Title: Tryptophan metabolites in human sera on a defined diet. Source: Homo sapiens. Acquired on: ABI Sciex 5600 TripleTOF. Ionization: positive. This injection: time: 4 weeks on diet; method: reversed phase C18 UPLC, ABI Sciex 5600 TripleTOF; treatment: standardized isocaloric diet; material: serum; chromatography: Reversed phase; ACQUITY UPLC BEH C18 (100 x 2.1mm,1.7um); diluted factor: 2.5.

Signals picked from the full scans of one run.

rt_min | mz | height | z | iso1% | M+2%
2.53 | 134.084 | 5.8e1 | - | - | -
2.53 | 179.004 | 5.8e1 | - | - | -
2.57 | 55.937 | 2.8e2 | - | - | -
2.57 | 195.968 | 3.6e1 | - | - | -
2.61 | 358.246 | 2.2e2 | - | - | -
2.61 | 154.981 | 2.1e2 | - | - | -
2.61 | 101.948 | 2.1e2 | - | - | -
2.61 | 140.002 | 1.8e2 | - | - | -
2.61 | 139.124 | 1.7e2 | - | - | -
2.61 | 98.068 | 1.4e2 | - | - | -
2.61 | 102.063 | 9.6e1 | - | - | -
2.61 | 175.134 | 8.4e1 | - | - | -
2.61 | 148.111 | 6.2e1 | - | - | -
2.65 | 70.070 | 5.5e1 | - | - | -
2.69 | 211.131 | 2.3e2 | - | - | -
2.69 | 131.130 | 7.3e1 | - | - | -
2.69 | 166.066 | 6.3e1 | - | - | -
2.69 | 119.967 | 4.2e1 | - | - | -
2.72 | 310.166 | 7.3e2 | - | - | -
2.72 | 262.069 | 3.8e2 | - | - | -
2.72 | 133.041 | 2.9e1 | - | - | -
2.76 | 169.115 | 3.4e2 | - | - | -
2.76 | 170.115 | 1.8e2 | - | - | -
2.76 | 234.009 | 1.3e2 | - | - | -
2.76 | 197.146 | 1.3e2 | - | - | -
2.76 | 114.064 | 1.1e2 | - | - | -
2.76 | 165.076 | 9.6e1 | - | - | -
2.76 | 118.949 | 8.6e1 | - | - | -
2.76 | 212.905 | 7.6e1 | - | - | -
2.76 | 144.972 | 7.2e1 | - | - | -
2.76 | 184.902 | 6.1e1 | - | - | -
2.76 | 174.096 | 5.9e1 | - | - | -
2.84 | 140.106 | 4.0e2 | - | - | -
2.84 | 127.086 | 3.8e2 | - | - | -
2.84 | 203.075 | 3.7e2 | - | - | -
2.84 | 145.063 | 2.9e2 | - | - | -
2.84 | 161.028 | 2.8e2 | - | - | -
2.84 | 220.136 | 2.6e2 | - | - | -
2.84 | 355.150 | 2.4e2 | - | - | -
2.84 | 335.167 | 2.4e2 | - | - | -
2.84 | 392.337 | 2.3e2 | - | - | -
2.84 | 157.099 | 2.0e2 | - | - | -
2.84 | 147.129 | 1.9e2 | - | - | -
2.84 | 220.206 | 1.9e2 | - | - | -
2.84 | 152.084 | 1.7e2 | - | - | -
2.84 | 293.890 | 1.6e2 | - | - | -
2.84 | 95.056 | 1.6e2 | - | - | -
2.84 | 110.017 | 1.6e2 | - | - | -
2.84 | 158.169 | 1.4e2 | - | - | -
2.84 | 99.955 | 1.3e2 | - | - | -
2.84 | 141.177 | 1.1e2 | - | - | -
2.84 | 159.131 | 1.1e2 | - | - | -
2.84 | 258.917 | 9.9e1 | - | - | -
2.84 | 127.159 | 9.7e1 | - | - | -
2.84 | 103.966 | 9.3e1 | - | - | -
2.84 | 253.208 | 9.2e1 | - | - | -
2.84 | 132.015 | 7.7e1 | - | - | -
2.84 | 108.054 | 7.5e1 | - | - | -
2.84 | 158.019 | 7.2e1 | - | - | -
2.84 | 355.113 | 7.2e1 | - | - | -
2.84 | 97.109 | 6.6e1 | - | - | -
2.84 | 163.956 | 6.1e1 | - | - | -
2.84 | 123.128 | 5.9e1 | - | - | -
2.84 | 141.998 | 5.7e1 | - | - | -
2.88 | 125.081 | 2.9e2 | - | - | -
2.88 | 60.048 | 2.2e2 | - | - | -
2.88 | 163.091 | 5.9e1 | - | - | -
2.92 | 143.047 | 2.3e2 | - | - | -
2.92 | 100.121 | 2.0e2 | - | - | -
2.92 | 145.969 | 1.8e2 | - | - | -
2.92 | 234.118 | 1.8e2 | - | - | -
2.92 | 148.949 | 1.4e2 | - | - | -
2.92 | 367.342 | 1.4e2 | - | - | -
2.92 | 383.342 | 1.3e2 | - | - | -
2.92 | 111.973 | 1.2e2 | - | - | -
2.92 | 140.001 | 1.1e2 | - | - | -
2.92 | 193.938 | 1.0e2 | - | - | -
2.92 | 170.134 | 9.4e1 | - | - | -
2.92 | 172.009 | 9.1e1 | - | - | -
2.92 | 138.993 | 8.2e1 | - | - | -
2.92 | 246.889 | 6.7e1 | - | - | -
2.92 | 189.983 | 5.9e1 | - | - | -
2.92 | 108.090 | 5.6e1 | - | - | -
2.92 | 188.112 | 5.5e1 | - | - | -
2.92 | 79.005 | 4.1e1 | - | - | -
2.95 | 313.182 | 1.3e2 | - | - | -
2.95 | 201.979 | 8.0e1 | - | - | -
2.99 | 115.094 | 9.4e1 | - | - | -
3.03 | 160.111 | 4.9e2 | - | - | -
3.03 | 91.061 | 3.4e2 | - | - | -
3.03 | 186.133 | 8.8e1 | - | - | -
3.03 | 125.108 | 4.9e1 | - | - | -
3.07 | 225.099 | 7.8e2 | - | - | -
3.07 | 130.097 | 7.2e2 | - | - | -
3.07 | 113.069 | 3.1e2 | - | - | -
3.07 | 102.100 | 2.9e2 | - | - | -
3.07 | 84.087 | 2.7e2 | - | - | -
3.07 | 191.101 | 2.4e2 | - | - | -
3.07 | 171.081 | 2.2e2 | - | - | -
3.07 | 178.108 | 2.0e2 | - | - | -
3.07 | 327.116 | 1.4e2 | - | - | -
3.07 | 259.042 | 1.2e2 | - | - | -
3.07 | 172.996 | 1.1e2 | - | - | -
3.07 | 221.141 | 8.8e1 | - | - | -
3.07 | 211.167 | 8.6e1 | - | - | -
3.07 | 241.911 | 7.1e1 | - | - | -
3.07 | 131.963 | 4.4e1 | - | - | -
3.11 | 217.129 | 5.3e2 | - | - | -
3.11 | 195.144 | 1.5e2 | - | - | -
3.15 | 70.070 | 6.7e1 | - | - | -
3.18 | 200.097 | 3.0e2 | - | - | -
3.18 | 131.980 | 2.3e2 | - | - | -
3.18 | 187.114 | 2.1e2 | - | - | -
3.18 | 143.124 | 1.9e2 | - | - | -
3.18 | 182.100 | 1.7e2 | - | - | -
3.18 | 140.085 | 1.2e2 | - | - | -
3.18 | 116.983 | 9.8e1 | - | - | -
3.18 | 111.973 | 9.5e1 | - | - | -
3.18 | 148.111 | 6.9e1 | - | - | -
3.22 | 225.098 | 6.5e2 | - | - | -
3.22 | 149.075 | 3.3e2 | - | - | -
3.22 | 167.087 | 2.7e2 | - | - | -
3.22 | 158.098 | 2.7e2 | - | - | -
3.22 | 121.075 | 2.2e2 | - | - | -
3.22 | 194.138 | 1.8e2 | - | - | -
3.22 | 138.070 | 1.0e2 | - | - | -
3.22 | 191.954 | 7.1e1 | - | - | -
3.22 | 158.170 | 6.6e1 | - | - | -
3.26 | 121.039 | 5.7e2 | - | - | -
3.26 | 173.098 | 4.4e2 | - | - | -
3.26 | 197.149 | 3.7e2 | - | - | -
3.26 | 288.936 | 3.1e2 | - | - | -
3.26 | 156.089 | 3.0e2 | - | - | -
3.26 | 215.998 | 3.0e2 | - | - | -
3.26 | 391.333 | 2.8e2 | - | - | -
3.26 | 212.997 | 2.7e2 | - | - | -
3.26 | 209.115 | 2.5e2 | - | - | -
3.26 | 225.983 | 2.5e2 | - | - | -
3.26 | 203.075 | 2.4e2 | - | - | -
3.26 | 132.078 | 2.4e2 | - | - | -
3.26 | 202.131 | 2.2e2 | - | - | -
3.26 | 93.078 | 1.9e2 | - | - | -
3.26 | 270.311 | 1.7e2 | - | - | -
3.26 | 111.054 | 1.7e2 | - | - | -
3.26 | 81.076 | 1.6e2 | - | - | -
3.26 | 127.087 | 1.6e2 | - | - | -
3.26 | 83.055 | 1.4e2 | - | - | -
3.26 | 180.082 | 1.4e2 | - | - | -
3.26 | 369.396 | 1.3e2 | - | - | -
3.26 | 172.114 | 1.3e2 | - | - | -
3.26 | 221.178 | 1.3e2 | - | - | -
3.26 | 190.126 | 1.2e2 | - | - | -
3.26 | 239.264 | 1.1e2 | - | - | -
3.26 | 202.976 | 1.1e2 | - | - | -
3.26 | 115.061 | 1.0e2 | - | - | -
3.26 | 102.022 | 9.6e1 | - | - | -
3.26 | 79.060 | 9.4e1 | - | - | -
3.26 | 310.151 | 9.3e1 | - | - | -
3.26 | 146.946 | 9.0e1 | - | - | -
3.26 | 132.015 | 8.5e1 | - | - | -
3.26 | 226.288 | 8.0e1 | - | - | -
3.26 | 143.949 | 7.6e1 | - | - | -
3.26 | 124.088 | 7.1e1 | - | - | -
3.26 | 131.130 | 6.1e1 | - | - | -
3.26 | 88.083 | 4.5e1 | - | - | -
3.26 | 130.135 | 3.6e1 | - | - | -
3.34 | 225.283 | 2.7e2 | - | - | -
3.34 | 275.921 | 2.4e2 | - | - | -
3.34 | 270.922 | 2.0e2 | - | - | -
3.34 | 387.873 | 1.6e2 | - | - | -
3.34 | 354.364 | 1.6e2 | - | - | -
3.34 | 163.093 | 1.4e2 | - | - | -
3.34 | 179.125 | 1.2e2 | - | - | -
3.34 | 309.877 | 1.2e2 | - | - | -
3.34 | 184.154 | 1.1e2 | - | - | -
3.34 | 171.165 | 1.1e2 | - | - | -
3.34 | 183.084 | 1.0e2 | - | - | -
3.34 | 218.951 | 1.0e2 | - | - | -
3.34 | 215.042 | 8.7e1 | - | - | -
3.34 | 368.348 | 8.5e1 | - | - | -
3.34 | 261.178 | 8.2e1 | - | - | -
3.34 | 185.005 | 8.0e1 | - | - | -
3.34 | 99.957 | 5.3e1 | - | - | -
3.34 | 155.122 | 4.8e1 | - | - | -
3.34 | 137.110 | 4.5e1 | - | - | -
3.34 | 105.079 | 4.3e1 | - | - | -
3.38 | 139.089 | 4.3e2 | - | - | -
3.38 | 111.089 | 1.1e2 | - | - | -
3.38 | 181.107 | 1.0e2 | - | - | -
3.38 | 97.073 | 9.5e1 | - | - | -
3.38 | 268.998 | 6.4e1 | - | - | -
3.38 | 255.261 | 5.0e1 | - | - | -
3.41 | 199.120 | 2.5e2 | - | - | -
3.41 | 465.505 | 2.4e2 | - | - | -
3.41 | 198.097 | 1.7e2 | - | - | -
3.41 | 101.069 | 1.4e2 | - | - | -
3.41 | 146.073 | 8.7e1 | - | - | -
3.41 | 257.276 | 6.3e1 | - | - | -
3.41 | 142.064 | 5.2e1 | - | - | -
3.41 | 97.108 | 4.2e1 | - | - | -
3.45 | 210.947 | 6.8e2 | - | - | -
3.45 | 158.133 | 4.9e2 | - | - | -
3.45 | 177.966 | 3.2e2 | - | - | -
3.45 | 55.011 | 2.5e2 | - | - | -
3.45 | 464.496 | 2.4e2 | - | - | -
3.45 | 141.082 | 2.0e2 | - | - | -
3.45 | 197.937 | 1.4e2 | - | - | -
3.45 | 154.102 | 1.1e2 | - | - | -
3.45 | 171.097 | 1.1e2 | - | - | -
3.45 | 156.117 | 1.0e2 | - | - | -
3.45 | 114.069 | 6.3e1 | - | - | -
3.45 | 253.208 | 6.1e1 | - | - | -
3.45 | 121.112 | 5.4e1 | - | - | -
3.45 | 102.063 | 3.9e1 | - | - | -
3.45 | 105.043 | 3.4e1 | - | - | -
3.45 | 68.999 | 2.8e1 | - | - | -
3.49 | 129.081 | 3.3e2 | - | - | -
3.49 | 391.331 | 2.8e2 | - | - | -
3.49 | 145.969 | 2.2e2 | - | - | -
3.49 | 262.886 | 2.2e2 | - | - | -
3.49 | 193.941 | 1.6e2 | - | - | -
3.49 | 110.970 | 1.4e2 | - | - | -
3.49 | 159.130 | 1.4e2 | - | - | -
3.49 | 110.018 | 1.2e2 | - | - | -
3.49 | 172.011 | 1.1e2 | - | - | -
3.49 | 150.143 | 1.0e2 | - | - | -
3.49 | 196.933 | 7.6e1 | - | - | -
3.49 | 171.015 | 7.4e1 | - | - | -
3.49 | 109.038 | 6.6e1 | - | - | -
3.49 | 165.107 | 6.1e1 | - | - | -
3.49 | 80.029 | 5.7e1 | - | - | -
3.49 | 178.141 | 5.4e1 | - | - | -
3.49 | 182.135 | 4.9e1 | - | - | -
3.53 | 115.086 | 1.4e2 | - | - | -
3.53 | 258.915 | 8.8e1 | - | - | -
3.53 | 157.112 | 5.5e1 | - | - | -
3.53 | 130.020 | 5.2e1 | - | - | -
3.57 | 238.969 | 2.3e2 | - | - | -
3.57 | 271.295 | 1.7e2 | - | - | -
3.57 | 151.126 | 8.4e1 | - | - | -
3.57 | 303.918 | 5.9e1 | - | - | -
3.61 | 75.950 | 4.8e1 | - | - | -
3.61 | 131.941 | 3.9e1 | - | - | -
3.64 | 272.167 | 4.4e2 | - | - | -
3.64 | 121.039 | 3.6e2 | - | - | -
3.64 | 194.140 | 1.1e2 | - | - | -
3.64 | 123.129 | 5.6e1 | - | - | -
3.64 | 184.980 | 4.4e1 | - | - | -
3.68 | 72.085 | 4.4e2 | - | - | -
3.68 | 168.081 | 4.3e2 | - | - | -
3.68 | 155.018 | 2.8e2 | - | - | -
3.68 | 128.082 | 2.6e2 | - | - | -
3.68 | 279.126 | 1.7e2 | - | - | -
3.68 | 217.028 | 1.6e2 | - | - | -
3.68 | 175.132 | 9.0e1 | - | - | -
3.68 | 201.099 | 8.4e1 | - | - | -
3.68 | 83.945 | 3.7e1 | - | - | -
3.68 | 81.943 | 3.2e1 | - | - | -
3.72 | 130.062 | 3.1e2 | - | - | -
3.72 | 123.066 | 3.0e2 | - | - | -
3.72 | 391.331 | 2.8e2 | - | - | -
3.72 | 384.349 | 1.8e2 | - | - | -
3.72 | 197.106 | 1.6e2 | - | - | -
3.72 | 180.122 | 1.6e2 | - | - | -
3.72 | 90.514 | 1.6e2 | - | - | -
3.72 | 61.012 | 1.4e2 | - | - | -
3.72 | 87.950 | 1.4e2 | - | - | -
3.72 | 173.096 | 1.4e2 | - | - | -
3.72 | 179.126 | 1.2e2 | - | - | -
3.72 | 126.067 | 1.2e2 | - | - | -
3.72 | 139.052 | 1.1e2 | - | - | -
3.72 | 133.041 | 6.2e1 | - | - | -
3.72 | 175.059 | 6.1e1 | - | - | -
3.76 | 147.058 | 4.2e2 | - | - | -
3.76 | 166.102 | 2.5e2 | - | - | -
3.76 | 132.114 | 1.8e2 | - | - | -
3.76 | 107.058 | 1.3e2 | - | - | -
3.76 | 150.071 | 1.3e2 | - | - | -
3.76 | 225.118 | 4.3e1 | - | - | -
3.76 | 85.001 | 3.9e1 | - | - | -
3.80 | 182.102 | 2.3e2 | - | - | -
3.80 | 121.075 | 1.5e2 | - | - | -
3.80 | 161.113 | 1.3e2 | - | - | -
3.80 | 135.130 | 8.5e1 | - | - | -
3.80 | 184.906 | 7.2e1 | - | - | -
3.80 | 107.094 | 7.2e1 | - | - | -
3.80 | 201.977 | 5.7e1 | - | - | -
3.80 | 157.008 | 5.3e1 | - | - | -
3.84 | 239.116 | 7.1e2 | - | - | -
3.84 | 181.105 | 6.4e2 | - | - | -
3.84 | 163.092 | 4.2e2 | - | - | -
3.84 | 135.092 | 3.1e2 | - | - | -
3.84 | 195.123 | 2.3e2 | - | - | -
3.84 | 153.105 | 1.9e2 | - | - | -
3.84 | 93.077 | 1.3e2 | - | - | -
3.84 | 143.122 | 8.5e1 | - | - | -
3.84 | 200.094 | 7.0e1 | - | - | -
3.84 | 87.051 | 4.3e1 | - | - | -
3.84 | 88.083 | 3.9e1 | - | - | -
3.84 | 100.119 | 3.6e1 | - | - | -
3.87 | 213.136 | 4.3e2 | 1 | 24 | -
3.87 | 220.135 | 3.6e2 | - | - | -
3.87 | 177.111 | 2.3e2 | - | - | -
3.87 | 205.110 | 2.3e2 | - | - | -
3.87 | 193.143 | 2.1e2 | - | - | -
3.87 | 235.196 | 1.9e2 | - | - | -
3.87 | 129.066 | 1.8e2 | - | - | -
3.87 | 135.056 | 1.5e2 | - | - | -
3.87 | 288.935 | 1.4e2 | - | - | -
3.87 | 167.126 | 1.1e2 | - | - | -
3.87 | 172.011 | 8.3e1 | - | - | -
3.87 | 224.096 | 8.1e1 | - | - | -
3.91 | 126.976 | 5.0e2 | - | - | -
3.91 | 275.920 | 2.0e2 | - | - | -
3.91 | 135.958 | 1.9e2 | - | - | -
3.91 | 270.920 | 1.6e2 | - | - | -
3.91 | 139.088 | 1.4e2 | - | - | -
3.91 | 184.118 | 7.6e1 | - | - | -
3.91 | 132.976 | 7.5e1 | - | - | -
3.91 | 113.070 | 7.4e1 | - | - | -
3.91 | 223.088 | 7.2e1 | - | - | -
3.91 | 218.133 | 7.1e1 | - | - | -
3.91 | 143.093 | 6.5e1 | - | - | -
3.91 | 211.128 | 6.3e1 | - | - | -
3.91 | 144.997 | 6.1e1 | - | - | -
3.91 | 201.096 | 5.7e1 | - | - | -
3.91 | 237.969 | 5.2e1 | - | - | -
3.91 | 322.911 | 5.1e1 | - | - | -
3.95 | 195.935 | 7.8e2 | - | - | -
3.95 | 210.947 | 7.8e2 | - | - | -
3.95 | 353.360 | 7.2e2 | - | - | -
3.95 | 391.334 | 6.5e2 | - | - | -
3.95 | 118.097 | 6.1e2 | - | - | -
3.95 | 208.966 | 5.0e2 | - | - | -
3.95 | 190.954 | 3.8e2 | - | - | -
3.95 | 137.073 | 3.5e2 | - | - | -
3.95 | 136.935 | 3.4e2 | - | - | -
3.95 | 341.136 | 3.3e2 | - | - | -
3.95 | 173.098 | 3.2e2 | - | - | -
3.95 | 177.967 | 3.2e2 | - | - | -
3.95 | 354.362 | 3.1e2 | - | - | -
3.95 | 191.956 | 3.0e2 | - | - | -
3.95 | 144.116 | 2.6e2 | - | - | -
3.95 | 103.964 | 2.6e2 | - | - | -
3.95 | 161.989 | 2.5e2 | - | - | -
3.95 | 160.111 | 2.5e2 | - | - | -
3.95 | 212.998 | 2.4e2 | - | - | -
3.95 | 234.118 | 2.3e2 | - | - | -
3.95 | 102.099 | 2.2e2 | - | - | -
3.95 | 239.264 | 2.1e2 | - | - | -
3.95 | 146.132 | 1.9e2 | - | - | -
3.95 | 195.139 | 1.9e2 | - | - | -
3.95 | 94.072 | 1.8e2 | - | - | -
3.95 | 175.994 | 1.8e2 | - | - | -
3.95 | 371.363 | 1.8e2 | - | - | -
3.95 | 125.975 | 1.8e2 | - | - | -
3.95 | 113.043 | 1.7e2 | - | - | -
3.95 | 122.092 | 1.7e2 | - | - | -
3.95 | 160.979 | 1.6e2 | - | - | -
3.95 | 464.497 | 1.6e2 | - | - | -
3.95 | 258.918 | 1.5e2 | - | - | -
3.95 | 212.114 | 1.5e2 | - | - | -
3.95 | 124.051 | 1.4e2 | - | - | -
3.95 | 163.958 | 1.4e2 | - | - | -
3.95 | 182.980 | 1.4e2 | - | - | -
3.95 | 104.080 | 1.3e2 | - | - | -
3.95 | 243.913 | 1.2e2 | - | - | -
3.95 | 112.085 | 1.1e2 | - | - | -
3.95 | 142.136 | 1.0e2 | - | - | -
3.95 | 101.949 | 1.0e2 | - | - | -
3.95 | 232.930 | 9.9e1 | - | - | -
3.95 | 82.019 | 9.1e1 | - | - | -
3.95 | 147.093 | 7.0e1 | - | - | -
3.95 | 102.962 | 6.6e1 | - | - | -
3.99 | 180.084 | 8.8e1 | - | - | -
3.99 | 367.342 | 8.7e1 | - | - | -
3.99 | 171.017 | 7.9e1 | - | - | -
3.99 | 172.994 | 5.7e1 | - | - | -
4.03 | 162.014 | 4.4e1 | - | - | -
4.10 | 95.093 | 7.1e2 | - | - | -
4.10 | 141.104 | 5.0e2 | - | - | -
4.10 | 81.076 | 1.8e2 | - | - | -
4.10 | 79.060 | 1.4e2 | - | - | -
4.10 | 166.067 | 1.1e2 | - | - | -
4.10 | 72.085 | 1.0e2 | - | - | -
4.14 | 173.098 | 6.9e2 | - | - | -
4.14 | 115.049 | 1.4e2 | - | - | -
4.14 | 127.087 | 1.1e2 | - | - | -
4.14 | 192.089 | 1.0e2 | - | - | -
4.14 | 170.135 | 4.4e1 | - | - | -
4.22 | 155.122 | 3.0e2 | - | - | -
4.22 | 358.245 | 1.4e2 | - | - | -
4.22 | 158.096 | 1.1e2 | - | - | -
4.22 | 129.984 | 1.0e2 | - | - | -
4.22 | 115.097 | 8.5e1 | - | - | -
4.22 | 257.278 | 7.2e1 | - | - | -
4.22 | 150.144 | 6.5e1 | - | - | -
4.22 | 150.043 | 6.5e1 | - | - | -
4.22 | 212.905 | 6.3e1 | - | - | -
4.22 | 187.978 | 5.9e1 | - | - | -
